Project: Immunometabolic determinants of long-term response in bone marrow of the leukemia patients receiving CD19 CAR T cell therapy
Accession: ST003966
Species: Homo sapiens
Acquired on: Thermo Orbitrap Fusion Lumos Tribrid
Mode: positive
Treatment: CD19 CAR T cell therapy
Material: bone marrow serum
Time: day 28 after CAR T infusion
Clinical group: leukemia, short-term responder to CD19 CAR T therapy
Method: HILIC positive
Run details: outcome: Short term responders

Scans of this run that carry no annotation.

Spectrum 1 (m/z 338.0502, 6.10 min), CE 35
(71.0368,1000)
(210.1554,725)
(237.8758,693)
(253.1050,687)
(196.8102,630)
(178.2280,601)
(252.9318,591)
(269.0816,575)
(197.8461,557)
(252.8294,551)

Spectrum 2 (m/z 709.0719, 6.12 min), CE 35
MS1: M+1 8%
(177.0433,1000)
(283.0497,638)
(285.0468,417)
(179.0404,292)
(336.0529,172)
(338.0498,149)
(71.0369,107)
(88.0634,59)
(230.0470,35)
(389.0553,26)

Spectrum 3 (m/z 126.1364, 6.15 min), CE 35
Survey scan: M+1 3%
(62.0885,1000)
(106.9998,927)
(108.0443,861)
(44.9899,813)
(112.0908,794)

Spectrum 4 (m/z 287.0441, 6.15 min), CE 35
(178.2849,1000)
(74.4454,748)
(111.3603,738)
(121.7590,724)
(59.8942,722)
(64.3014,660)
(64.2653,647)
(83.0284,646)
(116.3410,641)
(142.2393,631)

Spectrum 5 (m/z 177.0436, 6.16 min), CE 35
(85.8658,1000)
(91.0538,915)
(164.1193,901)
(45.0334,866)
(69.9657,855)
(64.9408,848)
(167.8165,842)
(156.1669,839)

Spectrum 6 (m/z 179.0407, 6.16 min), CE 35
(45.0333,1000)
(73.0282,868)
(59.0702,483)
(81.0611,448)
(44.0592,424)
(67.0804,401)

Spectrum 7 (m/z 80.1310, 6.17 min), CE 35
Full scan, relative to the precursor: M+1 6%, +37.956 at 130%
(62.0885,1000)
(44.0462,402)
(69.0312,308)
(49.0748,229)

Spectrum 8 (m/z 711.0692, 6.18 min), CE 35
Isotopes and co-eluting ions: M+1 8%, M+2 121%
(177.0431,1000)
(179.0401,646)
(338.0495,307)
(285.0464,299)
(283.0493,222)
(336.0525,148)
(340.0464,102)
(287.0435,88)
(181.0371,65)
(88.0632,22)

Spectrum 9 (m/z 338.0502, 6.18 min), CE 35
(88.0634,1000)
(58.0868,828)
(71.0368,791)
(182.1802,696)
(181.1575,681)
(270.7473,662)
(56.9281,629)
(66.9385,608)
(130.9320,603)

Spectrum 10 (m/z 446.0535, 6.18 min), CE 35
(71.0367,1000)
(88.0633,501)
(179.0403,460)
(177.0427,445)
(73.0337,399)
(103.0388,243)
(285.0466,213)
(90.0603,190)
(106.1327,158)
(377.0572,153)

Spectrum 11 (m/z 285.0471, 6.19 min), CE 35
(178.2934,1000)
(178.2851,954)
(50.7255,660)
(47.2461,573)
(60.7661,513)
(66.5505,477)
(122.3058,476)
(108.0893,473)
(52.7524,466)
(92.6955,463)

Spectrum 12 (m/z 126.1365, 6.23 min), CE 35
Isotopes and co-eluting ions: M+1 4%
(62.0885,1000)
(80.0492,679)
(110.0791,552)
(85.9190,528)
(67.0624,521)
(84.0803,516)
(69.0331,509)
(70.0915,496)
(81.8702,468)

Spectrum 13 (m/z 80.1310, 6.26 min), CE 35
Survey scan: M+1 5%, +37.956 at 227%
(62.0884,1000)
(60.0744,365)
(44.0462,316)
(57.0247,159)

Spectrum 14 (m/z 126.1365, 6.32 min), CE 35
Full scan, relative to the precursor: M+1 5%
(62.0884,1000)
(109.0759,497)
(80.0492,489)
(53.0384,412)
(42.0336,363)

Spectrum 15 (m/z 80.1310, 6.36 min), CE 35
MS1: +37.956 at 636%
(62.0884,1000)
(44.0462,308)
(60.0744,222)

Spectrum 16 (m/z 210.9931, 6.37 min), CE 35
(151.1226,1000)
(95.0600,923)
(193.1330,827)
(82.0522,624)
(96.0680,406)
(51.0093,314)
(122.9612,267)
(57.9731,255)

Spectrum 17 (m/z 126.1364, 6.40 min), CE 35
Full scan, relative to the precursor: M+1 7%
(62.0883,1000)
(69.0332,422)
(109.0755,414)
(83.0599,380)
(80.0492,379)
(42.0416,370)
(51.9246,345)
(48.9334,294)

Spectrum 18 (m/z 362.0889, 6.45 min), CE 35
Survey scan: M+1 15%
(59.0601,1000)
(277.1041,28)

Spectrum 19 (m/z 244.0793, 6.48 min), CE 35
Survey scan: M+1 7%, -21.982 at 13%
(244.0784,1000)
(55.0540,677)
(81.0695,624)
(127.9342,492)
(48.9641,490)
(95.9702,486)
(120.9642,484)
(172.1964,466)
(87.0749,453)
(44.0339,406)

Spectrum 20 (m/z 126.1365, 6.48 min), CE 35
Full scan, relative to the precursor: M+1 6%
(62.0885,1000)
(98.0596,815)
(69.0446,613)
(61.0917,542)
(80.0493,520)
(108.0441,515)
(57.0697,475)
(81.0445,454)
(70.0649,440)
(56.0492,430)

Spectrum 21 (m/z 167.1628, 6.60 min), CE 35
(121.0837,1000)
(104.0572,304)
(94.0728,59)
(79.0539,42)
(92.0572,25)
(108.0520,22)
(42.0336,21)

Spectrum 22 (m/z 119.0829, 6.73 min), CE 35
(59.0682,1000)
(58.0649,686)
(60.0760,572)
(59.0727,370)
(104.9972,21)

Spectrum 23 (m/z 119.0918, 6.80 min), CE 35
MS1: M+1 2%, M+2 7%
(119.0892,1000)
(59.0682,870)
(58.0648,788)
(60.0760,476)
(59.0727,435)
(111.0095,44)

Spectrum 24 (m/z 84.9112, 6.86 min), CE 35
(84.9109,1000)
(43.0177,72)
(42.0337,31)
(43.0370,14)
(56.0493,5)

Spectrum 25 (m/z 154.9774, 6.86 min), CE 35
(95.0601,1000)
(55.0540,873)
(109.0756,811)
(52.9381,788)

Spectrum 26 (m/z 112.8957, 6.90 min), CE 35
(112.8952,1000)
(69.0332,217)
(96.0552,205)
(44.0493,189)
(41.0385,185)
(84.0803,151)
(44.0653,142)
(49.0573,122)
(55.0262,109)

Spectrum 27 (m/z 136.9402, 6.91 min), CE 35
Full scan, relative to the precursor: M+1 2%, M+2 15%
(50.7252,1000)
(45.3444,793)
(128.4319,715)
(85.2386,696)
(77.8601,678)
(70.7713,661)
(120.1266,657)
(108.7660,655)
(105.4377,623)

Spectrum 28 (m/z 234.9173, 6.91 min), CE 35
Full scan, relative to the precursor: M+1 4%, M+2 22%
(136.9397,1000)
(86.0961,417)

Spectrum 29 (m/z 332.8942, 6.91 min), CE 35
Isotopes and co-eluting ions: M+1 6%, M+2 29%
(136.9398,1000)

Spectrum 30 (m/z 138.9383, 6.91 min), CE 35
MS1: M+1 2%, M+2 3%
(40.9611,1000)

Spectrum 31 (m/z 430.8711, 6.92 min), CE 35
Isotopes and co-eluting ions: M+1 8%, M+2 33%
(136.9399,1000)
(234.9171,340)

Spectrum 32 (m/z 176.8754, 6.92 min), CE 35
(176.8748,1000)
(88.1110,93)
(70.0904,88)
(132.1205,86)
(154.0331,85)
(46.9353,82)
(89.0571,77)

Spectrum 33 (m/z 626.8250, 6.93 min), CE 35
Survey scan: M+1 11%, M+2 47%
(136.9400,1000)
(234.9171,668)
(332.8940,382)

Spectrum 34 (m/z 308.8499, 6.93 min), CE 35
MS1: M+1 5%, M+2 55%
(112.8953,1000)
(136.9398,51)

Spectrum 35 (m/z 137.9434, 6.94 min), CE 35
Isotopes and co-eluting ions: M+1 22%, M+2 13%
(56.9800,1000)
(69.0031,998)
(70.0923,910)
(70.0848,891)

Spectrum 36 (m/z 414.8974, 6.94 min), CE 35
(136.9398,1000)
(218.9430,230)
(234.9170,128)

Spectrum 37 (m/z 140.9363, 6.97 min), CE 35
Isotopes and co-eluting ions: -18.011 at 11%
(40.9611,1000)
(50.7257,20)

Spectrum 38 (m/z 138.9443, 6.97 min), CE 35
(40.9611,1000)

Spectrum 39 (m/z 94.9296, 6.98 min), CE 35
(94.9292,1000)
(54.0336,404)
(68.0492,338)
(55.0541,162)
(67.0540,160)
(61.9437,115)

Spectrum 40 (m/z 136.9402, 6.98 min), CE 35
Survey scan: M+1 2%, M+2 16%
(50.7253,1000)
(52.6906,749)
(45.5564,713)
(47.1826,667)
(60.2111,659)
(102.7059,643)
(42.6214,634)
(100.4172,623)
(93.3804,611)
(72.0098,610)

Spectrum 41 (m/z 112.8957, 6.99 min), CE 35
(112.8952,1000)
(44.0493,245)
(69.0332,168)
(70.0395,137)
(45.9492,123)
(108.1195,120)
(42.0338,113)
(78.0499,105)
(44.0513,102)

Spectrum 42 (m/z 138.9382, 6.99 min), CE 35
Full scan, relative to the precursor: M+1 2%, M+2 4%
(40.9611,1000)

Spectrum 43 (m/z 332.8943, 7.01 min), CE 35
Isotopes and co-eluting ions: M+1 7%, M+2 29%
(136.9397,1000)
(176.8751,27)

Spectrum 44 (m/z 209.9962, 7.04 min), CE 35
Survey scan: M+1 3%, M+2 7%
(87.0438,1000)
(59.0490,629)
(57.0336,569)
(151.1232,492)
(116.0145,487)
(150.8122,465)
(64.9422,461)

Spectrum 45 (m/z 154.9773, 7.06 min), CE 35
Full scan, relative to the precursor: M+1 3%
(95.0600,1000)
(41.0384,423)
(50.9672,327)
(120.8413,319)
(107.8903,299)
(75.0828,285)

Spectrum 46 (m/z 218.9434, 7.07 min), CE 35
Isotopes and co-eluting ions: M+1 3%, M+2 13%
(136.9397,1000)
(178.2911,726)
(85.0281,592)
(178.2838,513)
(56.2065,483)
(76.7752,462)
(93.4662,456)
(49.0534,432)
(95.1367,430)
(199.3383,420)

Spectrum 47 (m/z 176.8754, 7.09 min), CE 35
(118.0858,1000)
(134.0962,731)
(76.9565,489)
(45.0333,475)
(176.8750,367)
(59.9300,280)

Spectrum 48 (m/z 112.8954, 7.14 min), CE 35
(95.0600,1000)
(69.0331,796)
(44.0493,747)
(41.0385,604)
(56.0493,501)
(42.0337,485)
(112.8955,401)
(43.0290,388)
(84.0807,333)
(69.0445,310)

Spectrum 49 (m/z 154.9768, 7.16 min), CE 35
(95.0603,1000)
(67.0539,819)
(55.0540,558)
(56.0491,535)
(62.0092,520)
(43.0177,478)
(89.0756,440)
(70.0543,401)

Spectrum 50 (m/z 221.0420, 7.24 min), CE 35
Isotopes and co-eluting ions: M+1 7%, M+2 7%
(213.1812,1000)
(88.0216,955)
(169.9510,881)
(180.0528,818)

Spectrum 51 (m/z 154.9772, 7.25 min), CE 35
(95.0602,1000)
(43.0177,769)
(123.8299,468)
(74.8887,434)
(96.0922,432)

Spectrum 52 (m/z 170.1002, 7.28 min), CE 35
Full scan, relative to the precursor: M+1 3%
(170.0997,1000)
(68.0492,476)
(70.0648,330)
(67.0742,330)
(71.0802,273)
(63.9222,266)
(98.0115,234)
(120.9977,209)
(128.8665,200)
(55.9523,198)

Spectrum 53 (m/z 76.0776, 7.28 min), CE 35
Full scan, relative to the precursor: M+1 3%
(58.0649,1000)
(59.0726,433)
(76.0753,185)
(42.0336,20)

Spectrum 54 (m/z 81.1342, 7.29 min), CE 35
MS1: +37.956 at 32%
(62.0884,1000)
(63.0918,460)
(44.0462,338)
(60.0743,262)
(42.0416,106)
(61.0777,105)
(45.0495,100)
(48.0744,73)
(61.0916,55)
(43.0450,36)

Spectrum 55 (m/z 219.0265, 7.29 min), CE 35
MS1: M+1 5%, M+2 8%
(149.6186,1000)
(149.6302,840)
(149.6066,791)
(149.6422,662)
(149.5939,611)
(193.6315,529)
(59.4075,489)
(65.6093,467)
(171.5776,460)
(43.9970,435)

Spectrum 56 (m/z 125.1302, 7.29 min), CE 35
(61.0916,1000)
(61.0822,133)
(69.0444,131)
(62.0884,106)

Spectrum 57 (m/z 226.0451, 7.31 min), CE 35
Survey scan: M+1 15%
(226.0447,1000)
(91.0538,443)
(62.9814,365)
(96.0803,320)
(212.2553,120)
(188.7872,117)
(149.8220,116)
(63.0840,113)

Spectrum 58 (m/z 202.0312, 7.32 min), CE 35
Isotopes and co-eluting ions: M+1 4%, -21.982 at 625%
(141.9984,1000)
(105.0031,466)
(62.9815,346)
(87.9767,346)
(161.0374,238)
(102.8800,148)
(126.9154,135)
(46.9295,133)

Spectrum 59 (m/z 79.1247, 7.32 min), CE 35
(61.0916,1000)
(79.1244,777)
(61.0821,491)
(44.0463,145)
(59.0681,144)
(62.0978,141)
(49.1294,126)
(43.0400,124)
(75.2926,111)
(48.0738,110)

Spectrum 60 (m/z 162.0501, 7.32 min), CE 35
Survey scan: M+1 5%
(162.0499,1000)
(124.1208,24)
(58.9663,22)
(57.0441,21)

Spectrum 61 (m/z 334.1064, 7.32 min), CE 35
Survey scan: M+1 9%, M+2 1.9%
(170.1003,1000)

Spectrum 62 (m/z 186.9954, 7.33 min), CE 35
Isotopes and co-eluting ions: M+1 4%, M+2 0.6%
(104.9919,1000)

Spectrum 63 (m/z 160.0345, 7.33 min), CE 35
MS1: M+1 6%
(160.0339,1000)
(50.7259,40)
(143.4459,32)
(42.6022,29)
(40.7742,28)
(50.8785,28)
(153.5084,28)
(64.6466,27)
(142.0852,26)
(42.6428,26)

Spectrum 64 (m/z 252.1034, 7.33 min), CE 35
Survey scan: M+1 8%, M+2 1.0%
(170.1001,1000)

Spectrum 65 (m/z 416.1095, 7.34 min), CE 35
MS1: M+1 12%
(170.0999,1000)
(334.1057,42)
(252.1027,31)

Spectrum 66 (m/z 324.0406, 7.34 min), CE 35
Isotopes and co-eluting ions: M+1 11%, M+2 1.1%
(160.0343,1000)

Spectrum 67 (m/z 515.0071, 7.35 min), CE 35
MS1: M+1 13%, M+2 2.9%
(104.9920,1000)
(268.9980,937)
(186.9949,812)

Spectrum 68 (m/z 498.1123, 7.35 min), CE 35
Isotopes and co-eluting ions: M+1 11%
(170.0999,1000)
(334.1058,141)
(252.1028,36)

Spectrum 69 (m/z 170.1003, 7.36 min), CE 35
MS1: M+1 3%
(170.0998,1000)
(139.0875,78)
(84.6306,76)
(112.8172,75)
(41.7474,74)
(146.6234,73)
(59.3138,72)
(54.8596,72)
(44.2857,70)
(92.4473,66)

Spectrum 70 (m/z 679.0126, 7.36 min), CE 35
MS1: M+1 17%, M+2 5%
(268.9982,1000)
(186.9952,775)
(104.9921,660)
(433.0038,314)
(351.0011,108)
(515.0066,35)

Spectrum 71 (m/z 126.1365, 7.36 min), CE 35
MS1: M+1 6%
(62.0884,1000)
(61.0916,293)
(42.0416,148)
(126.1362,133)
(60.0743,128)
(48.0744,124)
(65.0865,112)
(58.0697,91)
(44.0462,86)
(49.0584,32)

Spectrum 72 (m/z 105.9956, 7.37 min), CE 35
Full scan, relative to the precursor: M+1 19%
(50.7255,1000)
(72.3641,519)
(76.8478,448)
(65.7025,447)
(51.8663,444)
(64.8935,436)
(40.3484,434)
(41.8724,414)
(56.8028,409)
(59.1025,403)

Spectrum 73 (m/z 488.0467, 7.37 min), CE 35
(160.0340,1000)
(324.0400,123)
(242.0371,38)

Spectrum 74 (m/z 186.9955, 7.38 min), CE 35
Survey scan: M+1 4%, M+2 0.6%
(106.9962,1000)
(125.1432,903)
(130.0715,886)
(50.9236,816)
(71.0063,805)
(46.9944,695)

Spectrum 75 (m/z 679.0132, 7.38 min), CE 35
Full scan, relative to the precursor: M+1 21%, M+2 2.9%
(268.9984,1000)
(104.9922,934)
(186.9954,919)
(270.0018,517)
(187.9987,251)
(434.0077,233)
(433.0042,190)
(105.9956,98)
(351.0015,89)
(352.0042,65)

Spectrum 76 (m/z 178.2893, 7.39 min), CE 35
(46.9406,1000)
(60.9984,937)
(40.9936,908)
(91.9276,904)
(42.0189,800)

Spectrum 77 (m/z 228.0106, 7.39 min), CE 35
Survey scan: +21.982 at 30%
(104.9920,1000)

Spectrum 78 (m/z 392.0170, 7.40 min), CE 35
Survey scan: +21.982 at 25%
(104.9923,1000)
(186.9953,550)
(268.9984,197)
(185.0048,115)
(87.9769,47)
(206.9865,47)

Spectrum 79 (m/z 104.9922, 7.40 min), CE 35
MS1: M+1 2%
(64.0154,1000)
(50.7256,619)
(52.7402,322)
(93.6912,282)
(59.5684,277)
(53.6945,261)
(88.5234,240)

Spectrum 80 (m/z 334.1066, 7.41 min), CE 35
(169.9857,1000)
(170.1002,536)
(251.9891,25)

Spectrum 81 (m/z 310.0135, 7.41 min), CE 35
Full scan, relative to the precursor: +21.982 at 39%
(104.9921,1000)
(186.9952,162)

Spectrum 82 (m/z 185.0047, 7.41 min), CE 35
(149.6183,1000)
(149.5837,821)
(178.2920,756)
(149.6060,632)
(169.8093,573)
(149.6295,564)
(149.5942,541)
(44.7634,539)
(46.5706,471)
(60.7519,467)

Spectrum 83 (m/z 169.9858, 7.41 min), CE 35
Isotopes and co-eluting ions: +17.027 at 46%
(169.9852,1000)
(40.0050,365)
(51.0257,339)
(82.8864,319)
(136.0446,309)

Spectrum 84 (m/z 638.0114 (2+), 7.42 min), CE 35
(268.9982,1000)
(186.9952,630)
(433.0040,327)
(104.9921,274)
(515.0068,238)
(351.0010,79)
(270.0016,53)
(434.0075,31)
(597.0096,29)
(516.0097,27)

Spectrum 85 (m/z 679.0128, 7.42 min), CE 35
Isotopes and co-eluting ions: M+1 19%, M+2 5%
(104.9919,1000)
(268.9979,976)
(186.9949,854)
(271.0022,470)
(188.9995,276)
(270.0014,273)
(435.0084,255)
(433.0050,177)
(187.9985,117)
(105.9954,91)

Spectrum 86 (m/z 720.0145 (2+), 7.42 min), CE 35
(268.9983,1000)
(186.9952,551)
(433.0042,361)
(515.0072,332)
(104.9921,229)
(597.0101,80)
(351.0013,75)
(679.0130,54)
(270.0015,52)
(516.0104,36)

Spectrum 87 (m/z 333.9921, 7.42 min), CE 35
(170.1002,1000)
(169.9857,772)

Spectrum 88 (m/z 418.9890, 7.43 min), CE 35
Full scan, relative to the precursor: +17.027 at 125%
(104.9920,1000)
(186.9952,521)
(268.9984,110)
(254.9827,110)
(172.9794,107)
(90.9764,71)

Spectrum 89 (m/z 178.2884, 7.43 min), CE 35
(178.2867,1000)
(153.0224,812)
(78.7197,790)
(68.6023,744)
(45.6481,723)
(54.3214,708)
(123.4663,707)
(130.0432,673)
(44.1543,640)

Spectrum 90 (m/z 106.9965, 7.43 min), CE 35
(50.7252,1000)
(65.4091,758)
(84.5245,650)
(58.4708,646)
(77.8055,642)
(55.9297,634)
(67.5861,633)
(43.9729,624)
(63.2411,615)
(78.5510,600)

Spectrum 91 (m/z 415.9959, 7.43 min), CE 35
(169.9856,1000)
(170.1001,963)
(251.9890,141)
(334.1070,45)
(104.9920,29)
(252.1034,27)
(333.9924,21)

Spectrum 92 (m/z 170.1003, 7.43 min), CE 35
(170.0999,1000)
(55.0371,181)
(126.0853,177)

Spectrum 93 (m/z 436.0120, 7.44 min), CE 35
(104.9920,1000)
(186.9948,366)
(105.9953,303)
(106.9961,231)
(188.9999,230)
(190.0031,169)
(187.9984,169)
(270.0019,152)
(272.0052,138)
(145.1557,122)

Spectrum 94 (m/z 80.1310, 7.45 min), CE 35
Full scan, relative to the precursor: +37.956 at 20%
(62.0884,1000)
(44.0462,360)
(60.0743,273)
(42.0416,93)
(61.0917,76)
(48.0744,53)

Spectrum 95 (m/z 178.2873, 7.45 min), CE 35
(157.0441,1000)
(91.0542,956)
(96.8637,859)
(148.9475,819)

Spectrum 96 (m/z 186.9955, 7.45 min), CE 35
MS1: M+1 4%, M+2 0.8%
(104.9919,1000)
(178.2907,65)

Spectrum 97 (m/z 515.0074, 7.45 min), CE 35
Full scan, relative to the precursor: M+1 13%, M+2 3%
(104.9921,1000)
(268.9980,952)
(186.9951,830)

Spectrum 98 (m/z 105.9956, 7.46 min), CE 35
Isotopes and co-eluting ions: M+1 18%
(79.9802,1000)
(63.3127,850)
(45.7159,812)
(78.4808,798)
(70.2574,795)

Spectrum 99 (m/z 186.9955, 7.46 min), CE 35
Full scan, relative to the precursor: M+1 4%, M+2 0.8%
(105.9953,1000)
(104.9920,959)
(132.9220,391)
(118.8863,388)
(156.0773,332)
(119.1570,331)
(56.9548,308)

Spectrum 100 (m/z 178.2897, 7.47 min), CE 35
(71.8905,1000)
(52.0774,967)
(119.8906,947)
(87.9669,935)
(63.0112,879)

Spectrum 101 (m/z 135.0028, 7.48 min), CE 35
(50.7252,1000)
(62.9816,740)
(64.4511,688)
(112.2690,670)
(58.2239,629)
(57.0265,613)
(52.5834,603)
(56.7853,590)
(109.8409,586)
(100.9414,534)

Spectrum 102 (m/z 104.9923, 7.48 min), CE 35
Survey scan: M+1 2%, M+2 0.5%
(64.0155,1000)
(51.0827,340)
(97.1166,317)
(97.4709,302)
(52.7830,291)
(42.5921,281)
(76.5139,275)
(55.6539,266)
(58.2182,264)
(94.3061,258)

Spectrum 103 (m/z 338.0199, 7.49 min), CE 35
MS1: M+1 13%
(174.0136,1000)
(195.9954,540)
(104.9921,141)
(277.9986,58)
(214.0060,32)
(256.0166,29)
(62.9816,25)
(186.9951,20)

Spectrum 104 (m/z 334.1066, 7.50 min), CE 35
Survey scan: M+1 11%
(170.1002,1000)
(169.9856,46)
(128.9532,46)

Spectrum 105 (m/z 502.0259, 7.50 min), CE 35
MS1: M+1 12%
(195.9955,1000)
(174.0136,650)
(277.9985,641)
(338.0195,209)
(104.9921,182)
(256.0166,162)
(186.9953,102)
(360.0014,89)
(214.0060,49)
(268.9982,48)

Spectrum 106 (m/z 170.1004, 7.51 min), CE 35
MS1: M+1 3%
(170.0999,1000)
(128.9531,246)
(111.0915,201)
(70.0649,190)
(62.9816,141)
(56.9813,118)
(133.9708,105)
(68.0492,102)
(61.9429,95)

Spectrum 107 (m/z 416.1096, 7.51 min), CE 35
(170.1001,1000)
(334.1069,42)
(169.9856,28)
(252.1034,25)
(104.9920,23)

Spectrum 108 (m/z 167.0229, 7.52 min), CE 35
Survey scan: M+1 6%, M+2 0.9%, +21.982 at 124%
(62.9815,1000)
(167.0223,43)

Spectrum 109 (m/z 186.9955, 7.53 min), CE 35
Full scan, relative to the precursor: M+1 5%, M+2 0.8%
(62.9815,1000)
(178.2846,348)
(178.2942,191)
(50.7250,120)
(98.2347,120)
(62.1390,117)
(184.4732,115)
(102.2001,113)
(55.3879,107)
(163.0348,105)

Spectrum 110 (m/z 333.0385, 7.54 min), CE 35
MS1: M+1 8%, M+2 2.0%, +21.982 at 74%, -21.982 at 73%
(189.0043,1000)
(228.9969,164)
(62.9815,92)
(167.0223,29)
(333.0378,26)

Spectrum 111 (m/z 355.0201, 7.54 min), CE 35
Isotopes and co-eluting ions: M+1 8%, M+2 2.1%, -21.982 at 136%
(189.0046,1000)
(355.0206,91)
(62.9815,25)

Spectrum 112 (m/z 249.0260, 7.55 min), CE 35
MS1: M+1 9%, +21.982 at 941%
(62.9815,1000)
(189.0044,992)
(167.0223,937)
(102.0911,23)
(148.0751,23)

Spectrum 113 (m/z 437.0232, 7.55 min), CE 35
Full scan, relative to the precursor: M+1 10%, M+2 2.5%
(189.0043,1000)
(355.0196,314)
(191.0087,34)
(273.0121,21)

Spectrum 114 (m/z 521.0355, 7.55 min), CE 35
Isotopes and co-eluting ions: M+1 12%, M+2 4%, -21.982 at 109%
(189.0047,1000)
(521.0349,51)
(355.0201,48)

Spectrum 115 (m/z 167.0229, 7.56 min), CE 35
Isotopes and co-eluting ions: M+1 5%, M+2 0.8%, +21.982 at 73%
(45.0333,1000)
(62.9816,383)
(50.8963,221)
(112.0659,201)
(49.0755,198)
(127.1393,185)

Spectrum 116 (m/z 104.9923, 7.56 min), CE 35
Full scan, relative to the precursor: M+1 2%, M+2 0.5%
(64.0155,1000)
(58.0649,470)
(78.2470,306)
(62.4437,300)
(54.2062,298)
(44.0907,288)
(42.4322,280)

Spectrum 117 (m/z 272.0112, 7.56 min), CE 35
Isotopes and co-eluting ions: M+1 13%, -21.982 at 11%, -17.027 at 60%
(190.0076,1000)
(104.9920,449)
(189.0044,371)
(106.9960,180)
(184.0622,130)

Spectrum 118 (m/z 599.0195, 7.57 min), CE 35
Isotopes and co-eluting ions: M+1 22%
(271.0072,1000)
(189.0043,843)
(353.0103,293)
(104.9919,163)
(268.9979,143)
(186.9950,121)
(435.0131,110)
(270.0016,35)
(128.9530,29)
(187.9984,22)
